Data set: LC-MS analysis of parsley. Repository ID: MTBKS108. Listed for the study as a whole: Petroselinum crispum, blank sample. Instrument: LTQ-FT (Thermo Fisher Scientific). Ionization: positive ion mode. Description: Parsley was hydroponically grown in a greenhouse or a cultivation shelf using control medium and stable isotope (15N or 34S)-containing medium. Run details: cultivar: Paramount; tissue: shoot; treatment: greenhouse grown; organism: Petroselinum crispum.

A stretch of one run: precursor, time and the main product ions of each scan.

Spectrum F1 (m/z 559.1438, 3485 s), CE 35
MZ | 212.850 | 311.336 | 352.275 | 353.231 | 356.224 | 367.453 | 373.249 | 395.175 | 396.869 | 401.008 | 409.439 | 410.231 | 411.321 | 418.227 | 427.195 | 443.253 | 455.311 | 478.038 | 479.800 | 497.495 | 498.342 | 513.298 | 522.257 | 523.845 | 532.570 | 540.417 | 541.420 | 550.295
height | 11 | 11 | 14 | 17 | 11 | 16 | 10 | 35 | 43 | 10 | 13 | 11 | 11 | 15 | 20 | 11 | 14 | 11 | 20 | 20 | 12 | 18 | 20 | 18 | 10 | 27 | 100 | 12

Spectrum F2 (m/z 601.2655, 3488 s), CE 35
MZ | 227.072 | 404.272 | 436.170 | 448.157 | 511.277 | 539.336 | 540.265 | 555.252 | 557.271 | 565.246 | 566.284 | 573.240 | 583.215
height | 3 | 3 | 3 | 16 | 4 | 22 | 8 | 5 | 5 | 26 | 11 | 2 | 100

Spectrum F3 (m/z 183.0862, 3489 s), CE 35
MZ | 68.964 | 98.943 | 111.069 | 129.053 | 147.029 | 164.955
height | 4 | 4 | 3 | 10 | 53 | 100

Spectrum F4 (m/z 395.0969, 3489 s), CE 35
MZ | 118.925 | 126.982 | 146.938 | 165.011 | 231.085 | 291.053 | 377.192
height | 4 | 3 | 100 | 4 | 5 | 12 | 16

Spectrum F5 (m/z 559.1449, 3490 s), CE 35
MZ | 286.749 | 293.116 | 310.265 | 327.255 | 352.377 | 375.442 | 385.281 | 395.076 | 396.122 | 402.355 | 427.376 | 443.408 | 455.382 | 462.130 | 468.924 | 476.956 | 478.310 | 489.447 | 498.120 | 513.286 | 514.891 | 523.421 | 526.983 | 528.466 | 540.197 | 541.281 | 544.457 | 549.955
height | 8 | 9 | 16 | 8 | 19 | 12 | 12 | 28 | 31 | 8 | 24 | 12 | 10 | 13 | 14 | 39 | 45 | 8 | 14 | 12 | 20 | 10 | 13 | 16 | 14 | 100 | 12 | 19

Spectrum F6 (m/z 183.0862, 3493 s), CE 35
MZ | 68.973 | 99.040 | 110.955 | 129.017 | 139.056 | 141.911 | 147.050 | 164.962
height | 3 | 5 | 2 | 8 | 2 | 4 | 48 | 100

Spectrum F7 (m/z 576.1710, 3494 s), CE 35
MZ | 255.112 | 359.010 | 395.081 | 438.258 | 557.498 | 558.364
height | 2 | 5 | 100 | 2 | 6 | 8

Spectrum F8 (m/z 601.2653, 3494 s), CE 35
MZ | 404.220 | 436.140 | 438.245 | 448.136 | 511.375 | 539.215 | 540.301 | 555.280 | 557.202 | 565.248 | 566.361 | 573.248 | 583.223
height | 3 | 3 | 3 | 14 | 4 | 21 | 8 | 6 | 3 | 24 | 9 | 3 | 100

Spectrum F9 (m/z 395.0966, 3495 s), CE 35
MZ | 119.034 | 127.037 | 146.952 | 164.977 | 231.009 | 291.150 | 377.143
height | 4 | 3 | 100 | 3 | 5 | 13 | 16

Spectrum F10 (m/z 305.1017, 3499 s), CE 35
MZ | 203.011
height | 100

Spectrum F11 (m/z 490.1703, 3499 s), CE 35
MZ | 184.107 | 228.226 | 229.234 | 232.132 | 236.255 | 251.165 | 255.173 | 271.272 | 293.065 | 308.986 | 312.786 | 326.271 | 341.416 | 356.189 | 370.280 | 401.955 | 407.733 | 427.100 | 428.232 | 430.457 | 449.396 | 454.463 | 459.234 | 462.410 | 471.460 | 472.290 | 473.302 | 481.300
height | 10 | 8 | 10 | 16 | 12 | 17 | 12 | 17 | 10 | 26 | 7 | 8 | 10 | 24 | 8 | 11 | 25 | 12 | 11 | 14 | 10 | 26 | 11 | 15 | 52 | 85 | 100 | 8

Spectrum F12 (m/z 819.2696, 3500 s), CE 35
MZ | 271.102 | 519.089 | 535.331 | 553.089 | 638.094 | 775.297 | 783.334 | 786.146 | 787.219 | 800.678 | 801.294
height | 14 | 13 | 3 | 3 | 2 | 2 | 4 | 7 | 3 | 18 | 100

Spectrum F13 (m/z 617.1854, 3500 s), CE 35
MZ | 221.180 | 227.261 | 239.156 | 256.862 | 269.168 | 291.292 | 297.159 | 405.092 | 427.295 | 435.015 | 452.681 | 454.172 | 455.192 | 496.268 | 515.356 | 517.231 | 535.530 | 544.280 | 569.052 | 571.267 | 572.500 | 573.374 | 584.372 | 585.318 | 589.236 | 592.346 | 598.168 | 599.315
height | 3 | 3 | 3 | 9 | 3 | 5 | 3 | 20 | 4 | 5 | 7 | 17 | 9 | 3 | 5 | 3 | 7 | 3 | 12 | 7 | 14 | 12 | 3 | 39 | 3 | 6 | 3 | 100

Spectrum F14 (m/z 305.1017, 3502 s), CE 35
MZ | 203.032
height | 100

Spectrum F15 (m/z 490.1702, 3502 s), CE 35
MZ | 203.134 | 206.232 | 221.254 | 256.076 | 261.089 | 271.284 | 286.306 | 299.959 | 351.044 | 353.966 | 356.349 | 358.320 | 376.744 | 397.784 | 402.142 | 408.049 | 409.947 | 414.300 | 428.157 | 438.958 | 443.021 | 443.883 | 449.279 | 454.133 | 470.957 | 472.115 | 473.223 | 476.296
height | 9 | 7 | 5 | 12 | 16 | 5 | 6 | 11 | 9 | 6 | 6 | 8 | 8 | 6 | 7 | 7 | 11 | 6 | 10 | 22 | 8 | 6 | 10 | 19 | 8 | 100 | 61 | 9

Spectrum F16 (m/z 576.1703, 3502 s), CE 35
MZ | 359.121 | 395.022 | 557.331 | 558.353 | 560.177
height | 3 | 100 | 9 | 8 | 3

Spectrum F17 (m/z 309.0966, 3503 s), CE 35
MZ | 119.047 | 126.910 | 146.927 | 164.967 | 199.054 | 202.999 | 205.045 | 206.125 | 213.120 | 217.089 | 221.083 | 229.274 | 244.916 | 251.028 | 254.915 | 263.152 | 273.202 | 281.104 | 290.025 | 291.101 | 292.156
height | 3 | 5 | 100 | 7 | 3 | 15 | 5 | 5 | 42 | 4 | 2 | 2 | 4 | 3 | 2 | 4 | 3 | 2 | 3 | 41 | 2

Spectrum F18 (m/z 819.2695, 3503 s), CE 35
MZ | 271.038 | 517.239 | 519.180 | 553.340 | 658.290 | 673.352 | 769.041 | 783.325 | 786.202 | 787.285 | 800.738 | 801.352
height | 16 | 3 | 14 | 5 | 2 | 3 | 3 | 4 | 4 | 3 | 26 | 100

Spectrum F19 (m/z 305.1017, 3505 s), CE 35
MZ | 202.962
height | 100

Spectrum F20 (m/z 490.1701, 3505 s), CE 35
MZ | 176.893 | 178.158 | 183.908 | 220.975 | 248.076 | 249.991 | 252.050 | 256.066 | 270.139 | 328.853 | 330.230 | 361.231 | 372.960 | 373.977 | 384.229 | 390.242 | 401.338 | 410.184 | 420.282 | 435.715 | 442.471 | 446.349 | 449.462 | 454.078 | 471.528 | 472.230 | 473.353 | 481.723
height | 14 | 11 | 16 | 13 | 10 | 14 | 17 | 44 | 12 | 12 | 12 | 13 | 12 | 22 | 10 | 23 | 16 | 31 | 10 | 22 | 35 | 10 | 15 | 60 | 30 | 100 | 49 | 11

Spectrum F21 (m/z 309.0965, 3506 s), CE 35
MZ | 118.998 | 126.934 | 147.016 | 165.050 | 199.114 | 203.003 | 203.976 | 205.043 | 206.080 | 213.084 | 216.948 | 229.152 | 244.945 | 263.099 | 273.106 | 281.205 | 291.131 | 292.087
height | 3 | 4 | 100 | 4 | 3 | 14 | 3 | 2 | 6 | 35 | 3 | 2 | 3 | 5 | 6 | 3 | 37 | 2

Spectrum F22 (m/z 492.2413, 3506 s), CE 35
MZ | 149.087 | 170.123 | 182.995 | 191.189 | 202.172 | 217.153 | 221.081 | 223.061 | 255.135 | 258.109 | 270.091 | 271.193 | 287.220 | 289.009 | 310.126 | 329.131 | 353.267 | 367.223 | 376.231 | 385.135 | 387.228 | 392.191 | 403.196 | 418.171 | 456.233 | 474.236
height | 15 | 4 | 3 | 2 | 5 | 4 | 14 | 2 | 5 | 3 | 23 | 4 | 3 | 2 | 20 | 3 | 10 | 3 | 6 | 15 | 7 | 2 | 5 | 3 | 8 | 100

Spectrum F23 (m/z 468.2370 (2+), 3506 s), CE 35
MZ | 147.932 | 162.921 | 179.219 | 255.532 | 295.288 | 298.112 | 301.028 | 315.183 | 324.473 | 331.452 | 348.261 | 376.081 | 380.438 | 386.826 | 409.400 | 412.418 | 413.286 | 421.274 | 424.551 | 426.078 | 427.046 | 433.947 | 438.259 | 440.023 | 449.129 | 450.276 | 451.270 | 773.624
height | 14 | 11 | 10 | 10 | 10 | 32 | 20 | 28 | 10 | 16 | 18 | 10 | 9 | 54 | 48 | 10 | 18 | 12 | 32 | 33 | 19 | 13 | 18 | 20 | 18 | 100 | 39 | 16

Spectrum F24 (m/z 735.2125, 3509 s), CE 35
MZ | 271.067 | 433.112 | 475.057 | 487.224 | 501.162 | 519.068 | 649.143 | 717.018
height | 100 | 4 | 3 | 4 | 2 | 54 | 7 | 2

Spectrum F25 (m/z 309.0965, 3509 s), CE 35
MZ | 119.002 | 126.998 | 147.053 | 165.027 | 203.062 | 205.081 | 206.068 | 213.072 | 217.129 | 229.214 | 244.964 | 263.079 | 273.253 | 281.305 | 291.120 | 300.273
height | 3 | 5 | 100 | 4 | 9 | 2 | 3 | 31 | 3 | 3 | 3 | 3 | 3 | 2 | 28 | 3

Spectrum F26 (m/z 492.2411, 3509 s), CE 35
MZ | 149.035 | 168.981 | 170.049 | 182.997 | 190.917 | 202.086 | 205.111 | 217.174 | 221.098 | 255.190 | 258.066 | 270.088 | 271.238 | 287.124 | 289.206 | 310.136 | 329.149 | 335.248 | 353.238 | 367.232 | 376.101 | 385.189 | 387.226 | 403.152 | 410.226 | 418.074 | 456.269 | 474.195
height | 13 | 2 | 3 | 2 | 2 | 6 | 3 | 4 | 16 | 4 | 3 | 24 | 4 | 3 | 2 | 18 | 4 | 2 | 13 | 2 | 6 | 17 | 7 | 7 | 2 | 3 | 8 | 100

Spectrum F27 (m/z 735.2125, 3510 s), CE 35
MZ | 271.070 | 272.119 | 433.064 | 475.159 | 487.175 | 519.087 | 520.178 | 649.151 | 650.190
height | 100 | 27 | 4 | 4 | 4 | 53 | 24 | 7 | 4

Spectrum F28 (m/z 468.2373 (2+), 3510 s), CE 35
MZ | 158.276 | 198.587 | 204.081 | 217.281 | 259.087 | 274.311 | 298.293 | 303.211 | 312.928 | 362.445 | 366.222 | 367.286 | 392.411 | 402.574 | 408.105 | 409.505 | 410.411 | 411.403 | 412.274 | 419.244 | 423.844 | 432.715 | 433.363 | 436.257 | 440.978 | 449.641 | 450.487 | 478.909
height | 9 | 11 | 12 | 43 | 14 | 9 | 9 | 26 | 23 | 19 | 13 | 14 | 13 | 35 | 20 | 49 | 35 | 17 | 14 | 17 | 18 | 9 | 11 | 24 | 13 | 86 | 100 | 40

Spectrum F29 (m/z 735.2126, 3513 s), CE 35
MZ | 271.089 | 433.028 | 475.149 | 487.130 | 519.084 | 649.123
height | 100 | 5 | 4 | 4 | 54 | 8

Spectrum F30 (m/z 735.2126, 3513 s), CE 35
MZ | 271.099 | 272.141 | 433.051 | 475.190 | 487.187 | 519.095 | 520.123 | 649.083 | 650.101 | 717.186
height | 100 | 22 | 4 | 3 | 5 | 54 | 18 | 6 | 4 | 2

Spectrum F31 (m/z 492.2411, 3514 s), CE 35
MZ | 149.107 | 170.071 | 183.069 | 202.039 | 217.210 | 221.147 | 253.058 | 255.164 | 258.131 | 270.064 | 271.199 | 287.200 | 289.168 | 310.129 | 329.143 | 350.244 | 353.127 | 367.291 | 376.250 | 385.257 | 387.262 | 403.184 | 410.337 | 418.188 | 456.086 | 474.189
height | 14 | 4 | 3 | 7 | 5 | 16 | 2 | 5 | 3 | 26 | 4 | 3 | 2 | 22 | 3 | 2 | 9 | 3 | 4 | 17 | 9 | 6 | 2 | 4 | 8 | 100

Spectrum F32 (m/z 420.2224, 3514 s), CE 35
MZ | 126.993 | 137.059 | 160.847 | 230.975 | 249.051 | 266.078 | 284.048 | 286.276 | 299.121 | 319.191 | 327.307 | 338.771 | 343.016 | 402.195 | 403.191
height | 4 | 41 | 2 | 14 | 38 | 2 | 100 | 5 | 4 | 8 | 2 | 2 | 3 | 9 | 2

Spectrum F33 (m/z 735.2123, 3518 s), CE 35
MZ | 271.079 | 433.019 | 475.125 | 487.243 | 519.098 | 649.209
height | 100 | 6 | 4 | 4 | 55 | 8

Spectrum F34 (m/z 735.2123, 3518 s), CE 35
MZ | 271.088 | 272.023 | 433.102 | 475.108 | 487.208 | 488.243 | 501.140 | 519.130 | 520.074 | 649.123 | 650.123
height | 100 | 22 | 4 | 4 | 5 | 2 | 2 | 53 | 18 | 8 | 3

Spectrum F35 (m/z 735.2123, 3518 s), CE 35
MZ | 271.028 | 272.063 | 273.154 | 313.168 | 433.086 | 434.187 | 435.133 | 475.029 | 476.119 | 477.150 | 487.344 | 488.253 | 489.270 | 503.175 | 519.128 | 520.114 | 521.154 | 650.260 | 651.224 | 693.148 | 718.978
height | 100 | 72 | 40 | 2 | 2 | 4 | 3 | 2 | 3 | 4 | 2 | 2 | 6 | 2 | 22 | 39 | 58 | 4 | 11 | 2 | 5

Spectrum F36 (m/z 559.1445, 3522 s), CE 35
MZ | 164.809 | 193.064 | 213.142 | 215.158 | 230.954 | 291.200 | 311.026 | 339.336 | 341.039 | 355.281 | 358.732 | 376.896 | 391.469 | 395.024 | 424.063 | 427.205 | 429.337 | 435.003 | 440.518 | 491.890 | 503.109 | 515.461 | 524.580 | 531.455 | 536.930 | 540.279 | 541.255 | 542.268
height | 7 | 8 | 6 | 6 | 31 | 7 | 9 | 7 | 5 | 7 | 6 | 8 | 7 | 100 | 5 | 5 | 11 | 5 | 6 | 6 | 6 | 10 | 11 | 9 | 7 | 7 | 55 | 11

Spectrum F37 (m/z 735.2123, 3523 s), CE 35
MZ | 271.039 | 272.094 | 273.115 | 433.023 | 434.057 | 435.153 | 477.114 | 487.169 | 488.185 | 489.302 | 519.100 | 520.099 | 521.115 | 649.313 | 650.247 | 651.248 | 719.200
height | 100 | 68 | 32 | 3 | 4 | 3 | 4 | 2 | 3 | 4 | 23 | 41 | 48 | 2 | 5 | 10 | 3

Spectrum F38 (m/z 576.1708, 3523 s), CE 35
MZ | 206.147 | 255.030 | 285.223 | 357.268 | 358.705 | 395.179 | 396.676 | 501.302 | 512.061 | 544.429 | 557.340 | 558.496 | 566.813
height | 3 | 6 | 2 | 4 | 5 | 100 | 2 | 3 | 3 | 3 | 5 | 22 | 2

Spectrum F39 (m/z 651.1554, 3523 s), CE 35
MZ | 271.016 | 403.181 | 433.140 | 475.181 | 519.061 | 565.182
height | 100 | 3 | 5 | 3 | 64 | 6

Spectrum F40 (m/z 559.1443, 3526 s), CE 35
MZ | 231.012 | 255.095 | 283.164 | 292.928 | 303.114 | 311.135 | 314.871 | 328.858 | 333.160 | 340.280 | 394.348 | 395.024 | 397.386 | 399.110 | 429.260 | 439.144 | 441.245 | 451.328 | 457.305 | 470.016 | 473.221 | 473.955 | 478.059 | 515.093 | 522.767 | 531.401 | 539.966 | 541.238
height | 25 | 5 | 5 | 6 | 4 | 7 | 4 | 4 | 9 | 4 | 24 | 100 | 4 | 4 | 4 | 5 | 4 | 9 | 6 | 8 | 9 | 4 | 4 | 7 | 15 | 7 | 14 | 37

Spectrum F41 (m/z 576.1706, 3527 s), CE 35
MZ | 291.008 | 353.073 | 359.236 | 395.194 | 425.443 | 475.034 | 480.786 | 485.487 | 501.261 | 502.230 | 508.762 | 516.296 | 540.336 | 541.315 | 545.053 | 548.402 | 557.484 | 558.289
height | 3 | 5 | 3 | 100 | 2 | 2 | 2 | 2 | 3 | 4 | 2 | 3 | 3 | 3 | 2 | 2 | 8 | 32

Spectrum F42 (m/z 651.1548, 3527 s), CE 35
MZ | 270.990 | 403.187 | 433.077 | 475.174 | 519.073 | 565.055
height | 100 | 3 | 5 | 4 | 62 | 6

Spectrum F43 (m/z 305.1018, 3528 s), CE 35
MZ | 202.996
height | 100

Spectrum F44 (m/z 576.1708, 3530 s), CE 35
MZ | 255.160 | 359.170 | 395.120 | 494.883 | 502.273 | 540.376 | 541.309 | 557.731 | 558.487
height | 4 | 4 | 100 | 3 | 3 | 2 | 2 | 17 | 7

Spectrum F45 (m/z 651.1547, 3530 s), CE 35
MZ | 271.076 | 433.124 | 475.044 | 519.109 | 565.119
height | 100 | 5 | 3 | 65 | 6

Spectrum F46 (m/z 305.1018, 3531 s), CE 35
MZ | 203.030
height | 100

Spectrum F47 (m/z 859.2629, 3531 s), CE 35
MZ | 270.987 | 313.091 | 433.041 | 475.126 | 501.225 | 519.117 | 520.086 | 521.177 | 593.123 | 611.297 | 840.986
height | 72 | 2 | 7 | 3 | 2 | 100 | 3 | 4 | 3 | 7 | 3

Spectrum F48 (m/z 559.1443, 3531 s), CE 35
MZ | 231.011 | 267.337 | 269.165 | 315.149 | 337.232 | 377.839 | 390.362 | 394.981 | 395.910 | 397.415 | 398.887 | 454.287 | 457.442 | 478.982 | 485.246 | 499.938 | 501.287 | 505.316 | 512.355 | 518.764 | 529.347 | 531.447 | 532.263 | 536.063 | 541.362 | 542.239 | 542.968 | 551.086
height | 36 | 18 | 16 | 17 | 12 | 15 | 30 | 77 | 87 | 21 | 19 | 13 | 13 | 26 | 14 | 10 | 17 | 11 | 33 | 13 | 14 | 28 | 14 | 12 | 68 | 100 | 18 | 11

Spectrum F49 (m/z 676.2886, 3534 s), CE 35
MZ | 203.173 | 205.118 | 210.013 | 307.135 | 309.071 | 313.093 | 326.283 | 361.202 | 367.243 | 408.202 | 410.292 | 413.116 | 426.472 | 428.283 | 429.323 | 436.274 | 454.237 | 455.164 | 493.312 | 511.266 | 529.179 | 547.149 | 583.250 | 601.277 | 640.258 | 643.338 | 657.460 | 658.363
height | 3 | 3 | 4 | 7 | 11 | 10 | 10 | 4 | 3 | 11 | 5 | 5 | 5 | 5 | 7 | 14 | 14 | 3 | 4 | 57 | 100 | 57 | 8 | 38 | 13 | 6 | 12 | 43

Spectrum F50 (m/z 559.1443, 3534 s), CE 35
MZ | 216.987 | 242.257 | 302.781 | 351.290 | 369.032 | 390.242 | 394.776 | 395.930 | 397.701 | 399.154 | 437.338 | 449.146 | 459.250 | 461.074 | 469.513 | 478.134 | 483.097 | 485.373 | 494.445 | 495.681 | 515.111 | 524.871 | 531.258 | 541.140 | 542.307 | 543.377 | 544.585 | 550.253
height | 17 | 15 | 15 | 23 | 14 | 36 | 84 | 100 | 19 | 19 | 16 | 25 | 16 | 14 | 19 | 36 | 15 | 25 | 35 | 17 | 14 | 14 | 47 | 66 | 65 | 49 | 18 | 20

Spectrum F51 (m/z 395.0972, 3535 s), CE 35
MZ | 118.983 | 126.982 | 146.891 | 165.026 | 231.087 | 291.202 | 377.039
height | 5 | 2 | 100 | 4 | 10 | 10 | 16
